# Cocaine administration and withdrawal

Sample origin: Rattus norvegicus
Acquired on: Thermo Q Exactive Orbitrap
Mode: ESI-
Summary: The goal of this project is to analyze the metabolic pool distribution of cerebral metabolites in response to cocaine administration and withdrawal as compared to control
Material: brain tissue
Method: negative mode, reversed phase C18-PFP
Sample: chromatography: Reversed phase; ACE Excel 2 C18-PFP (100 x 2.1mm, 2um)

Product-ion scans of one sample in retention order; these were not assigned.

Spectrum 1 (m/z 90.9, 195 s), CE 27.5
masses: [59.0,71.0,74.9,89.0,90.8]
heights: [4,6,1,3,100]

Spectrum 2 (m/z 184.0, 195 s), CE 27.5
masses: [56.9,68.7,89.0,92.0,92.8,96.7,100.9,109.1,109.8,121.0,139.0,139.9,141.0,143.2,152.2,154.0,155.1,165.0,166.0,167.1,168.0,184.1]
heights: [6,5,61,3,3,4,22,6,4,16,86,13,18,4,2,4,31,100,23,3,4,4]

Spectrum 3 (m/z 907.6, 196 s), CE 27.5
masses: [539.2,540.3,619.5,637.2,638.3,639.3,796.1,797.1,821.8,830.4,855.0,862.4,863.4,876.1,877.0,885.1,888.4,889.6,890.5,898.5,899.1,899.9]
heights: [100,30,29,53,24,9,19,29,14,13,8,11,9,24,17,12,12,99,59,48,13,10]

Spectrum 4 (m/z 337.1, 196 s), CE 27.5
masses: [293.1,294.1]
heights: [100,6]

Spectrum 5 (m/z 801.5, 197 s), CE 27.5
masses: [668.0,690.0,690.9,691.5]
heights: [2,100,11,2]

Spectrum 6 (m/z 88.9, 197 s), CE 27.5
masses: [88.9]
heights: [100]

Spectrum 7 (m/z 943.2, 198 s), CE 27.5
masses: [539.3,540.3,557.1,619.3,637.2,638.2,782.3,829.5,860.6,862.2,865.4,897.4,898.4,899.4,911.0,912.0,924.7,925.4,926.1,927.0,932.8,934.1]
heights: [75,21,11,32,81,17,11,100,11,17,12,37,34,15,25,28,90,98,43,20,18,66]

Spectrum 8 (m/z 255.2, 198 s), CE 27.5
masses: [112.8,143.4,157.1,191.0,192.1,192.9,196.2,208.4,211.0,212.2,212.9,226.2,227.2,228.1,234.4,235.3,236.1,237.1,238.2,239.0,240.2,255.2]
heights: [11,10,26,7,20,25,12,7,61,73,6,16,17,7,13,29,28,66,34,10,23,100]

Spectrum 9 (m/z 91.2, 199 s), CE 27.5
masses: [59.1,70.9,88.9,91.0]
heights: [8,9,3,100]

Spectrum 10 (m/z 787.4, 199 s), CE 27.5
masses: [700.9,737.7,742.9,743.6,769.0,769.8,770.7,774.7,775.4]
heights: [3,3,40,28,3,28,2,2,100]

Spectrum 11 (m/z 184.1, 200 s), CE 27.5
masses: [68.9,75.3,89.0,91.9,97.0,100.8,102.9,109.1,113.9,120.9,123.1,123.8,124.8,139.0,140.0,141.1,142.5,146.0,155.2,165.1,166.1,167.1]
heights: [8,3,64,3,16,7,5,3,6,9,2,3,13,100,17,17,3,7,2,62,8,7]

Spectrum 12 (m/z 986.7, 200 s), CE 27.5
masses: [699.3,764.3,852.2,856.7,865.3,866.0,874.8,896.5,904.9,905.9,914.5,925.8,941.3,942.3,943.5,956.1,960.2,964.0,968.5,969.2,970.1,977.8]
heights: [3,5,4,5,12,3,6,5,15,12,4,3,21,11,3,6,3,4,40,100,17,9]

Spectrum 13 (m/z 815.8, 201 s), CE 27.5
masses: [699.5,707.8,708.6,797.8,798.5,806.5]
heights: [6,5,3,91,100,47]

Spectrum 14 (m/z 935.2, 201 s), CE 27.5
masses: [539.2,540.4,557.3,619.3,620.2,637.2,638.2,639.2,775.6,778.5,890.5,895.8,902.7,903.9,904.9,911.9,916.7,917.4,921.0,924.7,925.8,926.6]
heights: [100,34,11,61,15,97,30,12,8,11,10,7,9,42,11,15,22,42,15,23,23,20]

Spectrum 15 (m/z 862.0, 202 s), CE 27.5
masses: [673.0,723.5,731.5,732.3,741.4,763.6,772.3,773.2,778.9,801.2,803.5,816.4,817.7,819.6,831.1,838.8,840.3,843.1,843.9,844.7,851.9,852.7]
heights: [18,26,19,16,16,59,64,100,22,18,18,17,22,23,90,31,21,81,60,20,21,88]

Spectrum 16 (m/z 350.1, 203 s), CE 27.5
masses: [211.2,245.0,263.0]
heights: [10,20,100]

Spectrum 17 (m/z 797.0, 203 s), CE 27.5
masses: [704.0,709.5,746.7,752.0,752.7,753.5,773.1,779.0,779.6,780.3,784.5,785.2]
heights: [5,4,2,41,62,6,7,17,10,5,100,65]

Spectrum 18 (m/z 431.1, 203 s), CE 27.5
masses: [165.1,241.2,243.1,273.2,274.1,275.2,287.0,290.1,305.1,306.4,317.1,319.2,320.3,349.1,350.2,351.1,352.3,355.4,368.2,386.1,412.2,413.2]
heights: [5,16,6,21,5,20,6,6,34,7,6,55,19,100,22,58,18,9,5,5,13,10]

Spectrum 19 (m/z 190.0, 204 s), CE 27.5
masses: [146.0,146.9,148.0,163.0,174.9,189.9]
heights: [2,100,7,2,15,37]

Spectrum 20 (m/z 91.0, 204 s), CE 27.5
masses: [58.9,71.0,88.9,91.0]
heights: [7,6,2,100]

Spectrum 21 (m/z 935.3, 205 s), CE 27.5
masses: [539.2,540.2,541.3,557.3,619.3,620.4,621.3,637.3,638.3,639.3,857.5,858.8,884.3,904.2,905.0,913.1,916.9,917.6,918.6,924.6,925.9,926.5]
heights: [93,27,5,11,58,12,5,100,39,6,6,4,6,9,4,5,24,46,7,5,44,14]

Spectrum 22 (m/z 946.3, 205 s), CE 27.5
masses: [539.3,561.2,562.5,579.2,641.3,659.2,660.4,676.6,834.5,850.0,903.3,913.8,914.6,915.6,916.6,922.3,924.2,924.9,926.7,927.6,935.4,936.5]
heights: [13,24,11,7,9,100,32,8,7,8,6,11,14,24,9,18,9,7,16,9,13,8]

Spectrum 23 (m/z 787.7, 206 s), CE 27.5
masses: [710.4,728.2,729.3,769.8,770.5,778.7,779.5]
heights: [3,4,2,16,2,100,14]

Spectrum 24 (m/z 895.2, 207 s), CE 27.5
masses: [788.3,789.2,830.6,834.9,841.2,850.2,856.2,856.9,862.1,862.8,864.9,865.5,866.1,871.1,872.0,873.2,876.8,877.7,880.1,881.0,885.1]
heights: [3,2,3,4,4,23,25,3,5,3,45,29,11,82,32,5,8,10,100,8,2]

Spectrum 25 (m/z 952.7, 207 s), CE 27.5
masses: [730.4,731.5,844.6,892.2,898.2,899.2,907.1,908.1,913.1,914.0,919.1,919.7,921.9,922.6,923.4,928.1,929.0,929.6,934.0,934.9,937.0,937.6]
heights: [14,5,2,3,7,3,26,5,33,11,7,8,51,74,6,100,37,7,15,3,90,64]

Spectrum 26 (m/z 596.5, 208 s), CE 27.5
masses: [556.6,566.5,570.5,576.5,580.4,586.4]
heights: [2,18,9,100,32,28]

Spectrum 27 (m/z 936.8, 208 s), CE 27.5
masses: [895.8,905.8,906.5,913.8,926.2,927.0]
heights: [2,100,4,3,5,2]

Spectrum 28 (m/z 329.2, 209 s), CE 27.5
masses: [137.0,253.2,267.2,271.2,272.3,285.3,311.2,312.2]
heights: [3,6,3,100,17,5,34,7]

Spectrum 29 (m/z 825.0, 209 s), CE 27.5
masses: [527.2,703.8,713.3,714.4,715.3,717.1,717.8,727.8,761.0,765.1,766.0,769.6,770.2,784.8,796.1,802.8,805.6,808.5,809.8,811.5,814.2,815.0]
heights: [11,11,22,19,13,33,8,8,53,100,28,48,10,8,12,23,22,23,9,30,25,18]

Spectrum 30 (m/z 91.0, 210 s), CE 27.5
masses: [59.0,70.9,88.9,91.0]
heights: [8,9,5,100]

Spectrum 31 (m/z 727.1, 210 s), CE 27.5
masses: [361.2,456.3,479.4,489.4,525.1,535.9,577.3,583.8,667.0,688.9,689.6,694.5,700.7,707.4,708.3,709.2,710.7,711.6,712.4,714.1,716.2,717.1]
heights: [7,8,16,14,7,8,6,8,23,40,21,9,16,22,6,8,17,60,26,9,100,12]

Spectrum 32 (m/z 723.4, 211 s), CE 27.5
masses: [689.3,696.9,703.7,707.7,708.6,710.7,712.4]
heights: [5,7,12,100,4,2,9]

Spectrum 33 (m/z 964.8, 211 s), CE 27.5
masses: [689.2,708.1,717.1,718.1,926.3,938.1,939.1,943.7,944.4,946.5,947.2,948.0,949.0,949.9,952.0,952.8]
heights: [2,3,15,2,2,27,4,100,74,5,5,3,2,87,2,27]

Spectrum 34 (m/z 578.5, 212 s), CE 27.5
masses: [473.6,477.7,483.7,484.5,562.5,565.4,566.1,567.2,569.5]
heights: [3,8,16,3,15,2,100,4,14]

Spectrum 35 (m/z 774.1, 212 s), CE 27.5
masses: [717.0,726.1,754.3,758.6,760.4,762.7,763.4]
heights: [4,4,23,100,3,6,2]

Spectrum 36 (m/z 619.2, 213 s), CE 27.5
masses: [477.7,478.6,483.6,484.4,585.9,603.1,603.8,606.1,606.7,608.2,610.0]
heights: [6,2,8,3,2,13,3,2,100,3,5]

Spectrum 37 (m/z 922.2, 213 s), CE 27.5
masses: [454.3,641.3,641.9,689.9,699.0,754.8,810.0,811.3,812.1,813.0,820.6,865.0,866.4,885.1,896.9,900.2,903.6,904.8,905.8,907.2,912.8,913.8]
heights: [8,21,6,7,5,5,8,12,33,17,45,16,6,9,7,8,44,100,34,14,63,14]

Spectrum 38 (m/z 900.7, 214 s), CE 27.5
masses: [779.1,787.9,788.7,877.3,885.6,886.3]
heights: [3,16,3,2,75,100]

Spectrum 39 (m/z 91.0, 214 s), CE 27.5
masses: [59.0,70.9,89.0,91.0]
heights: [5,9,4,100]

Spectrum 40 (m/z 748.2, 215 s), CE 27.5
masses: [507.2,517.1,666.8,667.7,689.2,692.8,697.8,699.1,703.5,708.6,709.6,710.3,711.4,714.5,721.7,727.9,732.5,733.4,734.5,736.3,737.0,737.9]
heights: [3,9,5,2,9,7,3,3,62,3,2,12,5,100,4,3,70,3,2,4,29,2]

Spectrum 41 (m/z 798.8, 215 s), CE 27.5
masses: [708.4,750.2,754.4,755.2,760.4,761.2,765.3,766.1,767.1,769.9,775.6,776.4,783.2,783.9,787.7]
heights: [3,4,57,4,3,7,100,6,3,3,9,4,21,4,20]

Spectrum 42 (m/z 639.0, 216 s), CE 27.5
masses: [472.1,477.2,506.7,507.5,511.4,516.9,527.1,599.7,603.3,604.2,609.4,611.9,612.6,617.9,618.7,622.7,624.4,625.6,626.4,627.2,629.8]
heights: [4,2,5,3,4,34,4,8,88,5,3,38,11,4,5,15,6,5,100,12,34]

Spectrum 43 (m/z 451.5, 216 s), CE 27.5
masses: [225.1,226.1,333.3,351.2,367.3,368.4,433.4,434.4]
heights: [100,9,3,2,16,3,54,14]

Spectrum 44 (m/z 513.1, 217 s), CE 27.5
masses: [228.1,229.1,325.9,339.1,396.1,397.4,399.3,424.3,450.7,451.4,452.4,453.4,468.2,469.3,476.1,481.8,488.5,491.8,494.1,495.2,496.1,501.1]
heights: [5,4,3,4,3,3,6,11,6,100,2,2,4,6,5,2,2,3,11,22,3,2]

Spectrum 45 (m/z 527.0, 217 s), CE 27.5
masses: [186.2,243.0,300.4,302.0,396.2,406.5,407.2,420.6,438.1,451.4,452.1,453.1,457.4,470.9,482.3,483.5,487.3,492.4,495.2,508.1,509.3,510.2]
heights: [5,6,4,6,11,21,4,7,18,100,5,10,7,12,8,6,6,4,24,25,16,10]

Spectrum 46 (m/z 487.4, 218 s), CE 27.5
masses: [326.1,356.4,357.1,368.4,372.4,376.3,380.3,386.3,411.3,412.3,413.4,425.4,426.5,429.5,442.2,443.6,444.4,451.4,452.3,468.3,469.3,470.4]
heights: [5,9,6,6,5,5,5,4,18,78,11,18,6,5,21,12,7,100,24,8,35,17]

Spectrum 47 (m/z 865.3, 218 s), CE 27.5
masses: [383.3,454.4,613.2,632.1,632.8,640.5,641.6,642.5,643.3,689.9,699.0,700.0,736.9,737.8,764.9,765.6,772.6,827.6,834.2,846.8,847.7,856.1]
heights: [4,11,10,5,5,7,100,18,4,7,9,3,6,3,6,3,3,3,4,3,6,28]

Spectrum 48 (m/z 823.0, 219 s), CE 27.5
masses: [371.5,428.9,494.4,577.2,622.4,650.3,654.4,702.4,707.2,708.0,709.8,710.5,732.4,776.3,777.6,781.5,782.6,789.6,791.0,805.1,806.2,807.9]
heights: [19,22,33,20,30,25,26,26,31,20,21,46,57,54,24,25,40,23,68,28,100,71]

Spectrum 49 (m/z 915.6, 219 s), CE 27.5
masses: [871.5,872.4,881.6,897.6,898.3,906.7,907.6]
heights: [19,9,2,6,8,100,16]

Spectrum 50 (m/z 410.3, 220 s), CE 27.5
masses: [128.0,146.0,219.2,263.1,264.2,281.1,282.2,348.3,366.3,367.3,374.3,392.2,393.2]
heights: [26,2,13,50,8,54,6,4,4,3,2,100,20]

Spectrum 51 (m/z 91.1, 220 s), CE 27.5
masses: [59.0,70.9,88.8,91.1]
heights: [6,9,7,100]

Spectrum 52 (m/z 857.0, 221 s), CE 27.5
masses: [561.3,702.0,717.1,728.2,745.1,746.9,758.1,792.6,793.5,795.3,797.0,797.7,801.5,802.4,805.9,825.3,834.8,835.9,840.5,843.5,844.4,848.1]
heights: [4,3,9,3,4,6,12,27,5,3,100,47,44,3,4,3,4,4,3,16,8,6]

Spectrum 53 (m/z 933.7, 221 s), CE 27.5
masses: [539.2,591.4,619.3,637.2,645.9,646.7,674.7,681.4,682.1,701.2,709.1,710.1,711.1,758.8,767.5,833.8,834.6,856.1,902.7,915.7,916.6,924.8]
heights: [4,6,2,5,2,2,6,13,18,10,9,100,17,6,9,7,4,3,3,4,5,15]

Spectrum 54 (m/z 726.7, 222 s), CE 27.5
masses: [483.5,674.2,696.0,697.0,700.1,702.2,706.9,708.0,709.0,710.7,711.4,713.2,715.1,716.1,717.2]
heights: [3,5,20,6,10,6,22,6,3,10,100,4,6,3,2]

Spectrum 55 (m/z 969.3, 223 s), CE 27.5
masses: [674.1,695.9,708.8,717.0,718.0,942.4,943.2,948.7,951.4,954.4,955.1,956.9,957.6]
heights: [4,2,3,10,3,8,6,100,4,24,13,6,4]

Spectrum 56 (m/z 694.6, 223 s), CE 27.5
masses: [672.5,679.0,679.7,683.0,683.7]
heights: [9,5,3,15,100]

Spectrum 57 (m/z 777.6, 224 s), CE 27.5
masses: [708.5,717.1,717.8,726.1,726.9,757.4,758.1,760.7,762.0,763.3,764.2,766.3]
heights: [2,8,3,7,2,10,11,3,100,5,6,4]

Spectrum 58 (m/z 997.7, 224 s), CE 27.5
masses: [648.3,710.2,718.7,719.4,720.5,738.6,745.5,746.5,765.0,773.9,774.6,822.7,823.5,831.7,897.4,959.9,960.6,966.7,979.3,980.1,988.5,989.2]
heights: [6,10,4,14,3,10,50,7,18,100,63,14,4,12,6,3,4,6,5,8,18,5]

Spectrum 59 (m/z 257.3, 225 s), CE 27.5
masses: [195.1,196.2,239.1,240.2]
heights: [47,7,100,14]

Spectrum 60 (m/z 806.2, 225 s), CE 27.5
masses: [786.2,790.7,793.0,794.9]
heights: [14,100,2,3]

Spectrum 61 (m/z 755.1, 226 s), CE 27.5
masses: [735.5,739.8,744.1]
heights: [13,100,11]

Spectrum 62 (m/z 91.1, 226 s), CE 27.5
masses: [59.0,71.0,89.0,90.8]
heights: [6,7,2,100]

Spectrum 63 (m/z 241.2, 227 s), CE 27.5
masses: [198.0,199.1,225.0,241.1]
heights: [100,11,3,3]
